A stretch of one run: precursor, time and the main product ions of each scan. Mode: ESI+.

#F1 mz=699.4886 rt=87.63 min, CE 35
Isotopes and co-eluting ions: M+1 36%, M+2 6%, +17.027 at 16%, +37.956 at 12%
m/z,intensidad
266.746,4
329.307,4
344.156,29
345.066,11
429.463,7
470.069,21
528.114,7
544.927,8
582.381,70
583.334,100
601.475,4
607.994,7
618.988,4
639.406,7
664.226,12
681.314,34
682.371,67
683.176,17

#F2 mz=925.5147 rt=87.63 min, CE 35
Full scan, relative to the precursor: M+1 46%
m/z,intensidad
457.966,43
478.373,25
487.470,58
490.594,29
617.428,23
621.385,27
633.618,27
657.355,28
681.537,46
762.778,32
765.846,50
819.099,37
828.426,45
892.570,23
909.648,100
911.859,25
913.722,64
916.154,47

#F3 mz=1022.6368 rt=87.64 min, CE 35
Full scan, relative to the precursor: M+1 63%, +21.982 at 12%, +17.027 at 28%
m/z,intensidad
485.469,12
540.431,16
579.664,13
582.217,19
665.133,34
671.600,64
683.442,10
713.493,17
762.844,15
794.277,14
796.417,18
862.786,20
865.624,28
893.415,23
903.710,21
925.918,25
930.045,23
1006.688,100

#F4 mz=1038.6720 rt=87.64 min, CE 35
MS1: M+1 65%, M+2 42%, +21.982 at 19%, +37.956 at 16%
m/z,intensidad
554.477,19
555.352,26
581.502,20
668.489,16
685.403,67
686.406,73
702.683,39
778.710,20
811.580,28
881.752,25
890.629,34
908.207,53
908.833,15
910.400,15
926.698,17
993.462,24
1003.555,48
1021.596,100

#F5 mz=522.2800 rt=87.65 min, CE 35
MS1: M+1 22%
m/z,intensidad
183.979,25
185.137,4
263.272,7
337.252,22
417.090,8
504.453,100

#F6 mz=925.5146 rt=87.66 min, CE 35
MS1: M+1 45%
m/z,intensidad
307.246,28
555.156,66
570.358,48
592.216,31
631.305,31
649.593,46
679.555,51
694.562,58
722.615,29
781.481,63
812.836,30
845.319,100
851.568,79
864.958,27
883.934,80
885.695,58
908.447,25
909.485,81

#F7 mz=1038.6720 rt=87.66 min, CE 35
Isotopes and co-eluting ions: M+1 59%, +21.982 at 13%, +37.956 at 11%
m/z,intensidad
472.518,7
660.853,7
667.645,6
671.076,12
685.475,100
701.473,21
776.522,9
800.325,8
810.397,7
838.341,6
857.508,6
907.607,26
925.460,20
927.727,6
939.415,5
1002.296,6
1006.637,5
1020.591,80

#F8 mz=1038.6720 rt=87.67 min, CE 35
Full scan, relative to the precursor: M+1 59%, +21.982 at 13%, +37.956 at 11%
m/z,intensidad
442.291,7
571.449,12
623.647,19
647.704,9
654.636,12
679.402,7
685.593,16
686.719,16
811.153,7
812.039,7
872.373,8
892.638,9
950.297,11
956.846,12
994.786,10
1003.360,9
1021.627,100
1022.263,10

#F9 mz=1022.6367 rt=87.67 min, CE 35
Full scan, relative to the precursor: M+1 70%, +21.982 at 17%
m/z,intensidad
452.507,11
548.162,11
653.668,11
665.600,9
671.618,29
677.546,10
678.323,10
685.504,11
796.499,9
812.797,14
875.705,15
892.806,8
893.705,38
902.071,17
911.589,10
978.740,10
994.251,17
1006.535,100

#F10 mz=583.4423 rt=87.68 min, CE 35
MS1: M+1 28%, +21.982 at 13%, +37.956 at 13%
m/z,intensidad
384.308,8
412.224,100
426.307,34

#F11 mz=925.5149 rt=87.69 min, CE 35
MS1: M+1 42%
m/z,intensidad
325.039,43
423.050,53
445.518,56
583.523,29
654.039,87
667.658,100
713.277,51
725.491,42
772.326,65
780.353,25
789.052,74
804.153,69
864.772,96
909.384,24

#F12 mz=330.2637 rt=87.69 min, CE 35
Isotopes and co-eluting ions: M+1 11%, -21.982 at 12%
m/z,intensidad
101.947,20
119.961,89
213.204,5
280.985,5
284.244,16
294.248,4
299.352,3
312.212,100
313.152,6
321.199,5

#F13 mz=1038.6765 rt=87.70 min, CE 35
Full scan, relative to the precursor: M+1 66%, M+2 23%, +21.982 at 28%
m/z,intensidad
449.289,10
451.491,11
507.401,12
536.287,29
554.174,17
661.513,21
667.506,31
679.363,12
685.345,100
775.975,37
810.639,29
849.796,13
883.648,18
907.433,34
925.385,45
975.050,18
986.649,65
1020.504,50

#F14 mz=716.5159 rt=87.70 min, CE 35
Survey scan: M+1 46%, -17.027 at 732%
m/z,intensidad
324.343,21
340.174,32
351.399,17
353.403,24
438.312,33
468.480,33
585.587,55
589.959,20
595.296,32
596.535,34
617.028,21
627.609,19
663.331,33
679.115,23
680.797,28
688.702,21
698.245,45
699.106,100

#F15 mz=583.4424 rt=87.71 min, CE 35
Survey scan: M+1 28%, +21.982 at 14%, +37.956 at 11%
m/z,intensidad
384.386,9
412.268,100
426.228,50
539.632,4

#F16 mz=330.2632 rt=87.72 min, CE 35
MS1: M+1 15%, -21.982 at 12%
m/z,intensidad
119.992,38
251.833,4
293.891,6
312.246,100
312.971,4

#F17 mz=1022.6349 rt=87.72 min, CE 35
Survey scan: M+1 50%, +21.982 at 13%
m/z,intensidad
368.137,26
554.339,46
564.715,26
665.341,55
671.440,32
677.578,43
678.191,67
685.400,100
836.654,25
905.692,30
951.170,30
986.593,35
991.635,26
993.295,25
994.373,51
1000.847,34
1004.333,88
1006.697,90

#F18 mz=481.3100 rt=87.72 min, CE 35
m/z,intensidad
309.290,3
339.400,15
340.345,40
420.386,4
462.261,18
463.323,100

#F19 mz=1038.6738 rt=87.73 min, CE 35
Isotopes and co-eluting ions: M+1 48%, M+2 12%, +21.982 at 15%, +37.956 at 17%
m/z,intensidad
354.183,18
441.465,7
455.222,5
580.308,11
661.230,7
667.620,11
679.421,7
685.374,100
701.524,45
776.769,10
794.416,18
810.593,6
889.328,14
907.675,23
925.777,16
932.525,6
1002.708,16
1020.443,93

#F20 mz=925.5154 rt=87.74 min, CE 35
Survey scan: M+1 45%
m/z,intensidad
446.319,30
550.927,24
559.377,28
599.566,19
638.460,23
644.264,23
665.671,19
668.291,38
765.373,58
779.375,58
811.724,16
819.413,35
845.612,57
861.368,32
891.442,17
893.903,75
906.723,100
907.435,78

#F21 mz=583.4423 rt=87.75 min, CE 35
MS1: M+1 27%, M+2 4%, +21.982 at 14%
m/z,intensidad
384.186,8
398.417,4
412.208,100
426.311,46

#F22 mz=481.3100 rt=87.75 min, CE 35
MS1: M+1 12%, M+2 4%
m/z,intensidad
222.961,3
339.311,8
406.391,6
417.304,6
420.353,16
463.218,100

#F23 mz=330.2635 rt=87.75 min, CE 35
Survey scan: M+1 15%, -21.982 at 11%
m/z,intensidad
102.028,11
119.989,65
252.121,5
284.137,3
312.215,100
313.292,4

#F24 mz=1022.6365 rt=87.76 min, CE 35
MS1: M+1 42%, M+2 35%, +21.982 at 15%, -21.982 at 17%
m/z,intensidad
441.223,18
469.232,20
537.929,20
564.223,41
582.560,29
585.814,21
657.422,28
667.395,100
672.525,33
685.459,35
690.060,24
762.751,32
869.037,18
874.761,38
876.514,63
966.414,67
1003.499,31
1004.510,35

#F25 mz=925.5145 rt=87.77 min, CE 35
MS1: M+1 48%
m/z,intensidad
581.180,25
599.054,48
667.533,54
721.262,100
776.560,91
860.141,56
863.003,55
872.698,49
878.849,62
879.546,64

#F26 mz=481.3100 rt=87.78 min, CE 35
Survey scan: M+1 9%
m/z,intensidad
340.293,28
420.246,13
463.244,100

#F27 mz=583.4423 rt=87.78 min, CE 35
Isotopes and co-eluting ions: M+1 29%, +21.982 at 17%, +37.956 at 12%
m/z,intensidad
384.207,8
385.235,8
398.419,7
412.231,100
413.290,88
426.262,45
427.296,38
565.590,4
566.608,4
567.585,3

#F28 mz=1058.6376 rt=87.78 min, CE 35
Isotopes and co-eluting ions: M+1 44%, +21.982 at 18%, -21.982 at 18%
m/z,intensidad
424.735,12
516.403,17
555.508,19
572.624,17
594.596,11
670.264,17
721.209,62
742.429,16
763.754,18
814.433,77
900.151,17
945.809,24
970.888,11
985.396,22
986.911,39
994.842,23
1039.930,10
1041.029,100

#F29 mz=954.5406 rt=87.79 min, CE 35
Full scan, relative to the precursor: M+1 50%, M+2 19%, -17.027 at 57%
m/z,intensidad
452.129,28
466.461,11
477.979,14
523.549,69
651.571,22
659.227,41
685.426,26
694.544,21
722.465,21
750.743,20
792.497,37
831.259,32
836.738,14
878.471,26
935.819,7
936.557,100

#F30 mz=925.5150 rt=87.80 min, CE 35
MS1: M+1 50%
m/z,intensidad
446.073,28
587.153,28
603.172,24
610.931,31
642.708,24
665.697,65
768.325,33
779.214,100
785.549,68
832.763,54
862.747,17
864.604,22
874.959,41
879.411,51
896.269,65
906.331,17
906.932,26
907.808,36

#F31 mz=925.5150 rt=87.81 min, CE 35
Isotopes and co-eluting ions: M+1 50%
m/z,intensidad
502.258,36
600.358,21
617.159,27
630.377,31
673.394,67
681.457,24
697.396,21
738.103,57
765.341,62
780.755,20
786.935,47
809.053,15
832.493,23
879.619,16
882.433,15
884.201,27
897.536,17
908.633,100

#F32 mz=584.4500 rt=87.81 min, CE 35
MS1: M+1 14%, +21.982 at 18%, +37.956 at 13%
m/z,intensidad
384.328,8
385.347,6
399.283,5
412.206,100
413.311,98
426.269,56
427.360,47
567.179,3

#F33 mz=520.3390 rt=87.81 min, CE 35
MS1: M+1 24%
m/z,intensidad
183.988,11
185.086,4
263.192,3
337.290,18
417.165,8
503.565,47
504.349,100

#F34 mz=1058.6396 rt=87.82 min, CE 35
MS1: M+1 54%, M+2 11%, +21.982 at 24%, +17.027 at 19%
m/z,intensidad
390.710,12
600.470,27
618.505,100
735.150,19
742.653,27
746.810,20
814.625,50
857.173,27
909.782,33
923.514,25
961.162,30
1039.543,41

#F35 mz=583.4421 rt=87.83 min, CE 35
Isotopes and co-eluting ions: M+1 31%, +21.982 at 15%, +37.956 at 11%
m/z,intensidad
384.153,10
385.266,13
412.250,100
413.215,84
426.231,34
427.325,43
566.541,7

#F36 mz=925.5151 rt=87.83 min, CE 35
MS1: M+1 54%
m/z,intensidad
424.410,9
514.354,8
542.218,7
569.165,13
712.602,16
732.584,10
788.842,12
794.396,6
809.006,5
820.638,13
848.525,6
857.986,7
865.581,45
903.324,10
904.482,15
907.699,15
908.601,100

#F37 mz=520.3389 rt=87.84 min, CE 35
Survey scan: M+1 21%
m/z,intensidad
184.025,18
185.156,4
337.381,11
502.859,6
503.580,100
504.395,93

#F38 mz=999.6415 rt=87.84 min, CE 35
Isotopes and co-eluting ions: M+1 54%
m/z,intensidad
438.293,10
444.341,41
453.237,13
498.283,14
557.328,25
670.457,23
739.409,22
761.797,9
820.845,31
823.531,12
856.421,18
863.401,91
884.206,33
885.685,16
937.688,28
963.154,35
980.811,11
981.536,100

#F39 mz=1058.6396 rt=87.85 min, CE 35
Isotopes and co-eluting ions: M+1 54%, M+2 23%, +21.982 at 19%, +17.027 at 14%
m/z,intensidad
463.551,100
520.193,11
587.944,13
600.525,30
636.152,13
707.370,19
742.489,10
772.450,16
814.512,81
830.691,24
832.112,36
946.038,37
959.490,18
999.643,28
1013.552,34
1030.385,12
1040.642,37

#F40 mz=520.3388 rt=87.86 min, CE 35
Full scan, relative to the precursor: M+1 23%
m/z,intensidad
184.067,19
502.442,100

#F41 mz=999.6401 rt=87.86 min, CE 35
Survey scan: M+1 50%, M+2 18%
m/z,intensidad
330.201,20
520.323,22
555.661,25
778.031,100
805.135,27
812.654,16
878.161,29
928.703,22

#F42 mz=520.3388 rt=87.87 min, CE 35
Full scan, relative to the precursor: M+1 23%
m/z,intensidad
184.096,15
185.035,12
186.164,4
263.217,3
337.390,8
503.368,58
504.361,100

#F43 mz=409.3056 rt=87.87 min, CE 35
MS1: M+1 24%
m/z,intensidad
129.067,15
130.137,5
147.093,6
245.005,5
263.193,56
346.262,5
363.240,4
364.311,10
373.399,3
374.284,19
391.393,55
392.400,100
393.184,4

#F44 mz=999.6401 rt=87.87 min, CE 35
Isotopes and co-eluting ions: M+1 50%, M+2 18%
m/z,intensidad
417.456,100
419.681,21
534.148,34
602.134,19
682.655,98
703.125,61
854.298,41
866.730,64
875.596,32
883.973,40
925.158,63
951.767,17
967.585,33

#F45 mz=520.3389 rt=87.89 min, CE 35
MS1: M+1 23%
m/z,intensidad
184.013,18
502.423,100

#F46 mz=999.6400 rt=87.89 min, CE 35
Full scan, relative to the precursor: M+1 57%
m/z,intensidad
426.213,44
539.490,24
568.210,29
651.093,34
688.738,40
716.262,37
755.853,26
783.830,55
876.026,31
877.795,62
878.450,33
891.403,32
893.261,26
931.899,22
937.754,46
945.880,51
963.728,40
981.724,100

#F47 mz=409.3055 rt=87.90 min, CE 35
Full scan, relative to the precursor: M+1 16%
m/z,intensidad
129.026,8
129.988,17
208.952,5
245.185,5
263.217,53
335.050,4
364.349,5
374.140,6
391.214,45
392.230,100

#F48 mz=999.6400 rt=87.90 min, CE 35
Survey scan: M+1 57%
m/z,intensidad
366.690,30
477.585,36
540.286,35
541.786,23
599.576,31
663.816,68
694.737,100
813.211,18
819.408,15
860.012,37
860.919,31
866.422,37
882.476,23
926.248,33
927.877,25
968.511,45
982.647,33
983.653,32

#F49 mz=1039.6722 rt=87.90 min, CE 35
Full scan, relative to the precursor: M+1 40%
m/z,intensidad
455.124,4
500.136,5
502.300,7
503.418,18
520.376,100
521.423,53
534.502,18
535.496,11
585.091,4
600.236,7
623.288,15
624.421,4
635.260,7
687.509,7
881.783,3
995.015,6
1022.334,7
1023.030,4

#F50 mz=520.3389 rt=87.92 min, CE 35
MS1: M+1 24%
m/z,intensidad
184.084,17
502.437,100

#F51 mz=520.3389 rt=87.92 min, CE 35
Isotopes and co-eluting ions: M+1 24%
m/z,intensidad
184.039,17
502.445,100
503.438,29

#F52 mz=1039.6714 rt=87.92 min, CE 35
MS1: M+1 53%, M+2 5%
m/z,intensidad
502.399,44
503.501,17
520.357,100
521.373,57
534.417,5
535.589,4
623.327,7
624.280,5
981.928,5
1022.636,9

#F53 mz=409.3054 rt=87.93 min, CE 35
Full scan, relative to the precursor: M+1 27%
m/z,intensidad
129.089,7
129.962,11
147.001,9
245.243,9
263.246,67
280.261,7
363.294,4
364.374,16
391.289,64
392.234,100

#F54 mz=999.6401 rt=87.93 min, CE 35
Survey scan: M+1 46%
m/z,intensidad
368.273,10
476.297,17
521.535,14
592.256,11
607.513,27
626.508,10
634.210,8
636.540,10
797.957,6
921.014,100
929.482,23
940.045,49
981.896,29
982.540,22
983.792,8

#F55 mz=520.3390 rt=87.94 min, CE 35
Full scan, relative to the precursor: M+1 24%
m/z,intensidad
184.013,19
502.457,100
503.435,40

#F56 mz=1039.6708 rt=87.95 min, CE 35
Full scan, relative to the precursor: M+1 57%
m/z,intensidad
502.387,36
503.443,14
520.388,100
521.337,46
534.527,6
623.331,11

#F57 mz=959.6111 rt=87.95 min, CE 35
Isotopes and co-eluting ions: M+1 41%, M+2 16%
m/z,intensidad
329.325,23
425.336,12
462.528,22
480.296,100
484.995,6
603.622,11
634.609,9
642.624,11
715.393,9
722.655,9
779.705,14
840.888,18
859.893,23
899.551,31
900.387,19
929.499,8
941.633,18

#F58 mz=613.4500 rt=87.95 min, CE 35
m/z,intensidad
330.203,6
361.278,3
369.058,7
403.459,4
426.232,100
443.260,11
464.829,5
482.476,7
489.484,5
523.436,4
526.697,7
551.294,3
568.547,4
570.393,4
595.694,4
596.639,4
603.841,6

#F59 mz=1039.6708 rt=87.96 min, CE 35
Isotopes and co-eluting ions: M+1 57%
m/z,intensidad
417.509,3
502.443,25
503.485,66
504.487,8
520.419,80
521.408,100
522.363,40
534.990,9
535.670,11
536.525,15
624.494,25
625.360,10
686.638,3
767.745,5
876.273,3
916.015,4
1023.562,8
1024.180,4

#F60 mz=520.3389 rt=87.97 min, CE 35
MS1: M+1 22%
m/z,intensidad
183.982,25
502.448,100
503.511,63

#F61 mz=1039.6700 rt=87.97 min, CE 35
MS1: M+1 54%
m/z,intensidad
502.579,20
503.516,28
504.381,19
520.370,68
521.360,100
522.478,38
534.388,4
535.517,7
623.393,6
624.257,4
625.346,7
1023.832,6

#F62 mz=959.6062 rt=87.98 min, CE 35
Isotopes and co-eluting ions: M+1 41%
m/z,intensidad
348.761,7
419.146,8
462.451,4
480.161,100
480.810,7
485.082,4
628.696,5
629.640,4
661.471,3
672.407,15
783.176,3
839.707,7
840.719,10
867.073,4
899.485,32
900.830,5
915.930,8
941.257,5

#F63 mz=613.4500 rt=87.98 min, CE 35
m/z,intensidad
397.966,3
426.202,100
443.116,9
498.729,5
548.338,3
554.596,4
595.392,18
596.475,6

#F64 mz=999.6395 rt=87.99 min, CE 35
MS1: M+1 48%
m/z,intensidad
482.428,84
496.520,12
502.406,54
512.307,4
520.363,100
534.449,10
585.128,5
623.367,28
685.242,5
797.513,5
861.302,3
895.730,4
940.279,5
942.795,14
965.633,4
983.135,17
983.778,25

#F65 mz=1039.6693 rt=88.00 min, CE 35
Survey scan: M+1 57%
m/z,intensidad
502.499,28
520.416,100
534.674,6
623.323,8

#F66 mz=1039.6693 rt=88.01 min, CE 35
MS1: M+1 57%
m/z,intensidad
502.302,33
503.423,41
504.404,4
520.405,71
521.368,100
522.400,31
535.436,7
574.917,4
624.526,5

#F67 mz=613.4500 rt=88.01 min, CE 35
m/z,intensidad
275.114,5
340.343,6
426.215,100
484.906,13
559.410,4
571.484,4
585.400,6
594.989,10
595.975,14

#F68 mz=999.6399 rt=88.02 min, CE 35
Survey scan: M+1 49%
m/z,intensidad
464.443,48
482.375,50
496.475,8
502.667,9
520.425,100
623.437,11
644.783,21
669.447,14
743.084,3
939.475,14

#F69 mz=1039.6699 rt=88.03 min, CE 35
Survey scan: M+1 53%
m/z,intensidad
502.500,39
520.460,100
534.439,8
623.453,9

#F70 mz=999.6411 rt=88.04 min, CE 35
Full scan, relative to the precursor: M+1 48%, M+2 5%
m/z,intensidad
404.290,14
464.463,7
482.373,100
502.318,12
520.444,53
577.746,10
585.362,6
623.298,4
740.234,19
741.580,7
864.111,14
903.311,7
906.602,31
913.344,12
983.493,7

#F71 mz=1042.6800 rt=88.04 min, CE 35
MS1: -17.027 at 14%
m/z,intensidad
360.210,8
520.519,67
521.883,100
523.602,12
534.452,8
624.209,46
626.338,38
882.718,18
969.812,6

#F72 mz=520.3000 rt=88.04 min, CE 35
m/z,intensidad
184.038,18
502.489,100

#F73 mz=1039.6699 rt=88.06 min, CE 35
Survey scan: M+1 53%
m/z,intensidad
502.447,39
520.449,100
534.541,9
623.303,10

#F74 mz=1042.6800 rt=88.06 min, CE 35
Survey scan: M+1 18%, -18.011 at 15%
m/z,intensidad
503.477,38
504.463,21
505.383,7
520.422,68
521.378,100
522.443,91
523.566,34
535.481,20
536.428,6
537.748,4
624.512,13
625.375,17
626.393,6
719.407,10
892.492,5
960.917,4
986.254,5
1024.520,28

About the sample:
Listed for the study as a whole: food metagenome, blank sample
Acquired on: LTQ-FT (Thermo Fisher Scientific)
Sample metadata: food: Natto; organism: food metagenome
Data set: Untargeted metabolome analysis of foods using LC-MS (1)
